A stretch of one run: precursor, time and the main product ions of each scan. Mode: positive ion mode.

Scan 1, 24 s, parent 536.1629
95.8667   51
147.0658   145
149.0448   390
176.0739   51
221.0840   124
223.0652   94
281.0507   1000
299.0607   567
326.9667   74
330.9021   47
341.0163   156
344.9767   180
359.0262   123
415.0361   485

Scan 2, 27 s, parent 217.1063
110.9865   115
119.1152   48
129.0032   113
130.1719   82
147.1894   91
155.0471   766
157.0816   205
157.9312   48
172.9889   1000
174.9126   88
175.8627   350
189.0547   75
199.0403   921
200.0576   70

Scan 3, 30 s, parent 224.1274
60.0891   100
151.0636   259
159.9578   106
164.1086   219
165.0171   278
167.0958   127
168.1875   166
180.1823   338
180.9708   150
189.2201   184
196.1080   116
198.9206   131
206.1227   1000
207.1118   384

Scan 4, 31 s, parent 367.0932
211.1642   42
280.1872   42
281.8369   43
284.3227   42
285.1112   52
306.9367   39
307.9412   63
308.9940   1000
309.9424   55
330.9079   84
339.9818   246
349.1782   213
349.7887   45
350.4075   61

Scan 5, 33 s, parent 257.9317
122.0989   145
159.1959   152
190.0757   144
197.2234   99
198.2501   96
199.0704   382
202.1230   109
211.1130   155
213.8730   100
216.0726   440
216.9270   1000
240.2647   613
241.2339   430
244.1469   89

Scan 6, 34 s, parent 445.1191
341.1800   108
400.9044   57
427.0524   155
427.9430   59
429.1427   1000
436.8155   46
437.4689   61

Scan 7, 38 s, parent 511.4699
129.0242   150
311.3177   1000
329.3586   266
369.9048   109
370.9044   155
425.9453   167
450.5302   252
452.2316   155
466.9070   177
470.8892   134
476.1816   215
493.0240   331
493.9778   231
495.1440   148

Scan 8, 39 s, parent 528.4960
321.2225   197
388.8319   165
424.2865   130
442.8242   141
454.4137   174
457.1844   268
464.8622   140
468.2032   183
470.8543   151
493.2851   234
509.9563   757
511.0584   1000
512.0252   371
520.8240   204

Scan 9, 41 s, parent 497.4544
129.0193   103
297.3228   418
311.3156   422
357.3109   132
426.3170   156
436.9983   262
438.8703   101
440.1400   109
441.2209   113
453.0374   240
461.4252   98
479.1719   379
480.2255   1000
480.9837   223

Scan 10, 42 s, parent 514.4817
300.7400   282
319.2325   240
410.1835   264
431.9244   295
433.7116   239
451.8474   288
453.8176   228
454.8596   448
455.9731   258
461.3208   215
470.9615   353
496.1839   610
496.8771   1000
498.0811   512

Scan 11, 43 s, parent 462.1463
99.0958   52
286.7886   80
304.2399   49
307.1841   58
367.7051   47
390.2239   56
390.9018   59
399.0734   94
417.3771   93
419.6809   100
420.8568   74
444.2331   115
445.1708   1000
453.9264   47

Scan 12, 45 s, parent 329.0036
98.9558   49
171.0392   46
175.0128   154
177.0477   102
209.1458   115
227.0763   42
251.1325   724
252.9942   1000
282.2692   62
283.2879   44
285.1010   53
293.2821   51
310.2697   71
311.2246   209

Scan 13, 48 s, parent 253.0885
122.9466   111
125.1525   83
135.0754   76
155.0308   108
166.8970   60
175.0510   73
177.0188   197
192.9432   93
196.9230   90
207.1249   105
210.9779   97
217.1217   234
235.2086   1000
236.0409   142

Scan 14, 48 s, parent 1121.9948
993.2744   1000
1017.5366   308
1026.5613   266
1040.9844   272
1067.9213   695
1079.7332   349
1103.3414   684
1104.4956   447
1105.6431   408

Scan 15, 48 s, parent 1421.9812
1200.7301   843
1214.6489   695
1289.3486   1000
1341.3064   432
1342.7264   794
1378.7169   935
1403.7400   703

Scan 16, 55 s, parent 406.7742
107.0017   218
189.1053   252
275.1227   217
325.0161   250
332.0581   198
346.9347   285
348.9532   602
358.1005   246
362.0881   425
363.1453   693
364.9375   406
378.3157   304
388.1512   1000
389.2410   913

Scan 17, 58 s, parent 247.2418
95.0585   329
109.0878   179
124.0045   1000
135.0219   498
149.0939   840
151.1212   231
163.0908   453
165.1967   251
177.1678   601
191.2218   300
202.7609   242
204.9466   208
229.1528   828
230.1569   348

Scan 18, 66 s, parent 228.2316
89.0846   102
97.1016   179
100.0857   80
111.9223   96
115.9140   146
123.1097   278
125.0396   208
164.9136   287
170.1479   165
183.9911   148
192.1934   384
193.2186   699
210.2172   1000
211.2140   700

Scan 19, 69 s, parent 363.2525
99.0238   66
149.0369   101
189.0421   101
225.0964   51
239.1479   73
247.0276   288
277.9732   101
291.0808   65
302.8776   124
319.0000   136
328.1747   49
334.3872   101
344.9204   1000
346.0944   150

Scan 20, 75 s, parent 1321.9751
858.3509   342
1146.8694   272
1278.7926   287
1303.7542   1000

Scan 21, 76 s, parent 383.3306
144.0907   93
173.1858   92
179.1289   117
233.2386   104
235.2644   96
322.9959   377
325.1465   308
327.2489   111
338.6603   165
340.8561   81
347.3452   81
357.9549   123
365.3490   1000
366.2568   141

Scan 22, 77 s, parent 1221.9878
940.5059   239
1118.4791   411
1138.2670   721
1140.7051   978
1177.8518   604
1204.2954   1000

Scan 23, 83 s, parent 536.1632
91.9079   51
132.0907   53
147.0658   129
149.0445   372
221.0846   92
223.0609   78
281.0507   1000
299.0612   533
326.9656   110
341.0177   121
344.9765   94
359.0267   72
415.0357   387
490.0161   55

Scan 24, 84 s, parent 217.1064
111.1250   63
114.0410   60
129.1178   122
130.0341   47
155.1504   1000
156.1423   67
157.1000   156
158.0164   246
159.1471   56
173.0897   971
175.9545   956
194.0433   279
199.0912   973
200.0176   99

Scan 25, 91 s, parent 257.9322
130.9941   270
142.0992   163
176.1307   72
197.1886   76
198.1006   231
201.0827   79
214.7864   172
216.9910   747
221.0925   100
226.0265   132
232.8539   98
234.8737   113
240.1593   1000
241.2090   823

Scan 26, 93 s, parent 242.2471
124.0671   112
127.9660   186
142.9423   101
162.9565   90
170.0517   188
180.0865   75
181.9719   141
196.1499   129
197.8591   1000
200.9655   157
215.9570   192
218.8793   111
224.1549   501
225.1145   443

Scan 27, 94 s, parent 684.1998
281.0620   37
307.2382   36
341.1686   168
355.1532   234
359.1810   40
429.1483   1000
440.9203   66
499.4583   45
503.1678   41
624.4016   122
654.1671   46
665.9254   128
666.8267   93
675.6212   81

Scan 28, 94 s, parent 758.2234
281.0853   966
299.0967   239
341.1064   228
355.3591   231
359.0110   122
415.0443   170
429.1215   781
503.1770   1000
668.4486   201
697.0621   118
730.8694   232
731.5657   214
739.8535   136
740.7309   126

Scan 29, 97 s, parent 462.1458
401.9424   45
402.9417   87
405.0039   69
435.7227   34
443.9869   147
445.1029   1000
456.9670   83

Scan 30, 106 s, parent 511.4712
129.0090   340
131.1662   133
311.2966   1000
329.3541   667
422.8543   122
451.1642   179
452.9695   139
466.8525   151
467.9504   249
475.1028   118
484.8710   208
492.9256   503
494.1872   413
503.1088   659

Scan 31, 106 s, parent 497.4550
297.2999   380
325.2148   269
357.1076   266
412.2818   550
413.7932   251
435.0065   283
436.1285   434
437.3012   1000
439.0443   347
452.9333   386
454.1382   456
471.9831   313
479.1320   478
480.0002   532

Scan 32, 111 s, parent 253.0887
97.0556   78
141.0841   75
151.1397   82
175.0109   131
177.0392   85
178.0600   95
193.0903   201
195.2018   218
197.1588   93
207.1965   106
211.1372   102
217.1985   216
235.2381   1000
236.2026   86

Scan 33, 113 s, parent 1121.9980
934.8997   691
950.7217   150
1004.0042   218
1014.2333   311
1021.9375   768
1037.5908   673
1078.9305   1000
1092.6947   166
1100.8960   909
1104.6290   374
1108.7902   876

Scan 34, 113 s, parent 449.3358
85.0500   227
140.9977   225
141.9447   252
243.1367   219
286.2149   209
289.8505   556
367.2083   336
379.4001   521
388.8986   649
404.9650   451
413.3675   324
431.1761   1000
432.0706   570
433.1146   338

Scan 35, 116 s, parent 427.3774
111.0341   38
128.9868   178
185.0530   172
203.2359   51
269.1482   1000
287.2003   252
315.3175   106
344.8712   50
366.9742   39
367.8839   35
383.1005   44
408.8147   41
410.0053   80

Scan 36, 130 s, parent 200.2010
102.0051   61
123.0151   64
138.1142   59
144.0535   87
147.0087   55
154.0221   80
157.9532   261
158.9134   854
160.0855   93
172.1692   55
176.0406   80
177.0222   101
182.0163   560
183.1312   1000

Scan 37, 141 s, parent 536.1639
139.1296   54
146.1188   52
147.0658   235
149.0451   437
221.0845   152
239.2737   71
240.7771   52
272.1626   63
281.0509   1000
299.0608   637
341.0166   141
344.9768   121
415.0367   455
416.9281   60

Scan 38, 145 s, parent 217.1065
110.8441   81
129.0862   130
132.9615   137
155.0719   923
157.0114   108
158.0388   202
173.0643   959
175.9227   1000
193.8937   110
199.0553   457

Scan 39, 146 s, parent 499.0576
301.0276   144
332.9318   163
366.0829   206
422.8358   135
425.4548   142
434.5292   149
437.9793   159
438.7759   525
453.3413   175
455.0490   416
458.8900   154
462.9232   183
481.0356   1000
486.8989   143

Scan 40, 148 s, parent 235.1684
109.1103   125
128.8607   148
133.0629   71
137.0346   58
163.1592   111
175.1644   319
179.1050   172
189.1756   240
193.0090   346
193.9605   98
199.2486   116
207.2132   133
217.1533   1000
217.9368   94

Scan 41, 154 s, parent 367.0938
193.1721   44
211.1178   51
236.1004   32
244.2412   30
247.1688   50
268.8855   50
309.0617   1000
313.3298   34
323.0832   34
325.7758   58
331.3632   68
340.1963   212
349.1509   393
349.8461   32

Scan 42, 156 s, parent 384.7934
97.0278   225
103.0620   246
175.1249   246
176.9512   198
247.2755   279
264.9741   464
273.1043   179
322.0280   173
329.3409   206
342.9374   211
357.2654   369
366.7519   1000
367.3660   651
368.2665   213

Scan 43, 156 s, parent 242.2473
97.0722   98
135.8268   97
147.1709   172
163.0880   363
197.8762   397
199.1655   127
201.0306   808
206.2074   152
207.1331   131
212.1686   126
215.9880   141
224.2632   765
225.2400   1000
226.0754   139

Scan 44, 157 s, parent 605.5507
237.1402   244
265.2202   1000
446.3008   281
471.9016   211
480.9294   186
507.1423   226
521.0273   220
545.3726   456
546.1526   327
548.1682   218
561.3857   369
587.7657   621
588.5038   335
589.6034   221

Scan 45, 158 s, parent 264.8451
81.0944   45
95.0300   51
111.1114   65
123.0470   64
135.0505   42
151.1391   43
163.0435   69
191.2043   69
206.0464   690
207.1383   86
223.2497   82
229.1360   43
247.2039   1000
247.8374   62

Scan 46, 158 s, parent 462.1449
303.1811   54
320.7503   82
332.8489   44
365.2186   73
382.9908   72
399.2297   90
402.0568   44
404.8844   46
420.9834   51
443.7783   87
445.1925   1000
445.9424   54
453.4194   169
454.1150   76

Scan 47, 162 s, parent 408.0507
212.9720   35
304.2000   382
305.1591   1000
306.2077   234
323.2681   32
324.2582   37
363.2473   55
364.2556   70
389.2651   108
390.3982   369
391.2568   173
391.8685   52
399.2838   863

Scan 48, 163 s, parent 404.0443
128.0321   12
136.1499   15
164.9204   24
197.8020   13
229.0828   12
284.9174   13
330.0044   19
346.3109   12
347.1411   32
356.0239   199
357.0245   37
386.0334   37
404.0447   1000

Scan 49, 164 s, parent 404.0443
302.3387   108
325.2321   105
341.2977   125
344.1964   100
347.0850   288
357.1839   97
358.2725   167
359.2873   424
369.2636   119
375.6945   112
385.2688   342
386.3049   1000
387.2416   721
395.7573   675

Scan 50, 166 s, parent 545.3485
309.2768   70
323.3900   58
471.4433   87
485.4767   102
486.8191   50
487.4221   59
488.3849   88
489.3474   96
500.8760   156
503.4802   76
527.5081   1000
528.4365   228
534.2311   86
536.8467   174

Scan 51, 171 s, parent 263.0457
135.0417   85
137.0733   85
139.0718   66
163.0340   117
181.1303   109
189.2415   76
199.1587   68
203.2109   111
217.2464   220
227.2519   125
235.2883   108
244.2405   184
245.1998   1000
246.1138   68

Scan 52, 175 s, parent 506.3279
133.0855   52
321.1148   62
375.1716   128
376.1746   681
377.1776   1000
432.2366   274
433.2400   870
489.3033   354

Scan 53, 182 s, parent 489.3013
133.0856   59
210.1851   43
319.1085   42
320.1119   133
321.1145   130
375.1718   109
376.1748   665
377.1776   1000
432.2363   44
433.2398   198

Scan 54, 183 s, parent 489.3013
376.2569   77
377.2558   146
432.3573   316
433.3167   1000
471.3905   49
472.4287   31
480.7266   58

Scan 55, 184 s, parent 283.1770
133.0859   1000
177.1122   219
195.1228   63
239.1489   68
283.1747   184

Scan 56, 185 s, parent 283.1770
89.0863   594
133.0403   944
177.0993   1000
195.1320   202
221.1425   112
239.1823   163
247.2652   49
265.2168   220
266.2816   46

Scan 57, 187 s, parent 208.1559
70.0919   51
88.0839   45
96.0946   35
125.9924   86
146.0533   130
150.0075   198
163.0300   56
180.1138   1000
190.0673   163
191.0799   58

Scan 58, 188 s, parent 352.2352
97.0026   360
98.9750   198
101.0334   301
111.0008   205
112.9735   719
123.1085   150
131.0082   195
141.0729   84
171.0786   139
255.0147   180
278.2449   132
289.1358   643
334.2922   1000
335.3293   80

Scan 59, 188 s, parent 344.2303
133.0858   1000
177.1121   273
221.1372   32
239.1486   40
283.1751   82
327.2009   328

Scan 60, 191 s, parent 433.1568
215.1366   67
223.0631   63
244.9904   84
279.1022   199
321.0459   226
335.1983   44
376.2379   143
377.1803   908
415.3411   600
416.3147   1000
424.7172   32

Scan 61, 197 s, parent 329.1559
122.9588   157
136.9987   280
138.0916   35
181.0641   171
183.0394   188
195.0969   339
197.0828   366
237.1176   43
239.0989   43
247.0626   140
251.0672   30
253.0066   56
255.1215   1000
269.1873   62

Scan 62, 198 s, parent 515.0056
104.9921   337
186.9952   1000
268.9983   465
383.2039   33
441.2432   34

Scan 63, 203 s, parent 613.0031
355.1741   581
356.2405   473
357.0979   1000
358.2311   343
525.9620   497
527.9892   501
531.1906   833
569.0043   398
578.0867   478
590.7470   585
591.6138   380
593.2857   285
595.3865   432
603.7499   285

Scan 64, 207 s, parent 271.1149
93.8642   37
123.0414   121
125.0213   54
128.9534   479
137.0578   110
168.8326   43
197.0786   447
271.1148   1000

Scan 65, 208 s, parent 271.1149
113.1054   162
123.1340   197
125.0085   266
136.1012   104
137.1212   412
139.0008   106
140.0509   216
155.1103   112
181.0453   107
197.1065   1000
199.0316   113
225.1831   224
253.1204   419
254.1855   205

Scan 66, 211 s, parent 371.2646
89.0117   53
111.0359   53
128.9514   193
132.9786   71
147.0541   149
171.1228   355
194.9467   49
241.1642   107
259.1690   506
311.2581   52
327.1334   58
328.9229   153
353.2804   211
355.0597   1000

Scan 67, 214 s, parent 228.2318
69.0228   54
95.9234   50
116.1425   77
140.1815   56
147.0856   65
150.0857   46
154.0431   47
154.9766   34
170.0532   194
172.1866   120
193.2155   143
208.1108   85
210.1703   417
211.1587   1000

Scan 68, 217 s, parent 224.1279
67.0165   64
121.1497   88
124.0470   131
135.9932   68
138.0873   178
153.9442   60
165.1332   517
166.1236   117
181.2118   185
182.0244   139
206.1824   1000
207.2292   317
207.8613   76
210.0468   84

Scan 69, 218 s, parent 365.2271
197.2253   93
226.0174   98
261.3035   127
280.8908   135
288.8264   143
297.7770   115
305.0933   149
306.8154   129
311.2548   188
322.9897   130
329.3228   231
334.1899   191
347.2756   1000
348.0470   107

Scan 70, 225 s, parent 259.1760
59.0289   1000
160.9749   38
175.1681   37
198.8686   72
199.9850   78
201.2201   186
213.2025   47
215.1289   45
216.2253   40
223.2129   45
227.2898   233
231.2346   46
241.2525   433
242.2221   151

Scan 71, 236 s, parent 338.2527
100.1116   1000
106.0755   148
184.8876   623
209.8068   172
215.1074   159
244.7735   139
248.7978   178
296.1470   438
310.9796   158
329.8232   201

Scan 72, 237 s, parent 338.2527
95.0660   128
123.1036   72
134.1403   77
212.0753   80
239.1390   1000
250.7274   103
266.2722   81
278.1307   91
281.2198   140
303.3249   225
306.1075   206
310.2123   157
320.2903   799
321.3726   574

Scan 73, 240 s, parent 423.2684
183.1411   146
215.2526   173
277.0190   161
281.2511   142
309.0744   149
325.3559   199
329.2163   302
363.2207   236
365.2158   498
391.2580   177
405.3554   1000
406.2507   350
408.7063   157
414.7702   618

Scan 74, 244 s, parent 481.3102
123.0648   39
157.1339   42
181.0910   40
215.1398   45
295.2008   36
353.3634   53
369.2197   111
387.2202   119
405.3080   158
422.8205   66
425.1187   35
463.4007   128
464.5457   315
472.9478   1000

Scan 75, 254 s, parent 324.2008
183.1471   85
190.1931   96
193.0899   274
237.1590   108
251.1192   108
265.2852   164
266.2257   184
267.1704   201
279.2028   145
288.3343   100
289.2545   234
305.3192   126
306.2625   1000
307.1927   651

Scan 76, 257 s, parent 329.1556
122.9889   108
137.0064   255
139.0042   53
181.0723   189
183.0522   235
195.0707   188
197.0820   426
237.1318   39
239.1623   55
251.0604   36
253.0431   58
255.1640   1000
269.1802   124
311.2708   60

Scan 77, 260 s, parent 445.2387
136.9110   124
181.0019   302
183.0484   90
195.0406   621
237.0312   95
239.0726   142
253.0982   655
255.1499   107
311.2322   232
313.1525   684
371.2139   1000
385.1642   306
427.1618   77
429.0800   305

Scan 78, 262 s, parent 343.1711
122.9715   148
136.9585   124
137.9732   31
181.0181   146
183.0491   88
195.0827   222
197.1224   122
211.1172   149
243.1960   40
255.1396   1000
269.1670   269
283.1989   32
325.2278   117

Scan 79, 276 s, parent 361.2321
123.0451   120
195.1007   207
219.2264   120
223.1738   114
263.2207   158
265.1779   174
298.3242   157
301.2611   249
303.1513   155
315.3524   312
316.2956   159
326.2823   140
343.2763   1000
344.3589   330

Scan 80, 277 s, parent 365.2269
123.0800   96
128.9541   112
141.8685   67
174.1487   1000
265.1433   101
277.1782   179
307.1113   102
307.1524   443
347.1841   110

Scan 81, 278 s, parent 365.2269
123.0314   110
174.0882   527
201.1516   83
229.1878   79
233.0171   115
236.1682   142
265.2549   289
277.2234   457
291.2195   185
305.2440   333
307.0818   666
329.2687   142
347.2810   1000
348.3799   261

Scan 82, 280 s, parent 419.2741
127.0001   714
275.1533   401
293.2171   357
309.0103   243
318.2129   277
335.2024   208
356.0084   210
358.8473   723
361.2270   381
363.1080   413
375.2551   234
383.4077   227
384.2802   537
401.4168   1000

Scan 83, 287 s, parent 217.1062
111.0740   77
129.0390   99
142.1577   46
155.0261   743
157.1302   65
159.1576   45
161.1334   147
173.0284   785
175.0664   202
175.9754   121
182.1612   54
189.1595   121
199.0627   1000
200.1705   582

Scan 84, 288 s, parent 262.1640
99.1315   138
112.9816   102
127.0739   261
149.1359   168
173.1047   101
185.1046   135
204.9915   111
218.1299   141
220.1394   108
226.2090   116
227.0811   1000
234.1663   156
244.2678   595
245.1159   634

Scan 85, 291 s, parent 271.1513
123.0302   105
137.8716   89
139.0375   160
170.0899   105
181.1006   91
183.0371   140
197.1350   194
199.0729   436
212.9939   65
225.2057   111
235.1586   116
239.1460   180
253.1248   1000
254.2011   178

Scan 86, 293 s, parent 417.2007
197.0267   176
255.2407   157
279.2705   111
285.2828   183
300.0865   100
321.2976   101
329.3516   385
335.3531   165
357.2354   272
359.1982   440
373.1681   139
375.3486   189
399.3547   1000
400.3862   476

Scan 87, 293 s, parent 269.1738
95.0853   114
109.1010   168
123.1167   196
139.0754   93
153.0911   109
163.1481   182
165.1638   330
195.0994   169
197.1153   72
205.1586   100
209.1538   261
233.1534   93
251.1639   118
269.1718   1000

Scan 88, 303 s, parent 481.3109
123.0080   91
157.0067   163
181.1089   59
215.1006   191
369.2056   145
371.3320   70
387.2345   260
405.2432   1000
421.2695   129
422.3146   71
423.2848   773
463.3576   153
464.0568   54
472.5463   86

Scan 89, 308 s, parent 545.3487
237.2610   155
253.2072   158
325.1695   180
359.2877   169
405.3714   136
425.3673   260
459.8595   218
471.4691   240
485.1900   364
486.1893   149
510.1288   174
527.3724   356
528.2380   1000
536.6939   140

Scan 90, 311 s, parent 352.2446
194.0677   106
224.2383   96
238.1408   127
252.1115   136
258.1244   109
278.2171   85
279.1673   84
292.1481   117
294.1931   205
295.2137   199
307.2616   152
310.2328   105
334.1536   1000
335.2621   728

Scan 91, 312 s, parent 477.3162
211.1469   212
229.0856   246
251.1772   281
269.2019   178
349.3119   225
365.3363   251
367.1917   373
378.0883   361
383.2660   515
401.2371   485
419.3362   798
433.0132   221
459.2908   1000
460.3755   714

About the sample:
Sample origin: Homo sapiens
Mass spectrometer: LTQ Orbitrap Velos
Treatment: MERS-CoV delta16 mutant infection
Time: 12 hours
Material: Calu-3 2B4 cells
Method: lipidomics, positive mode
Study: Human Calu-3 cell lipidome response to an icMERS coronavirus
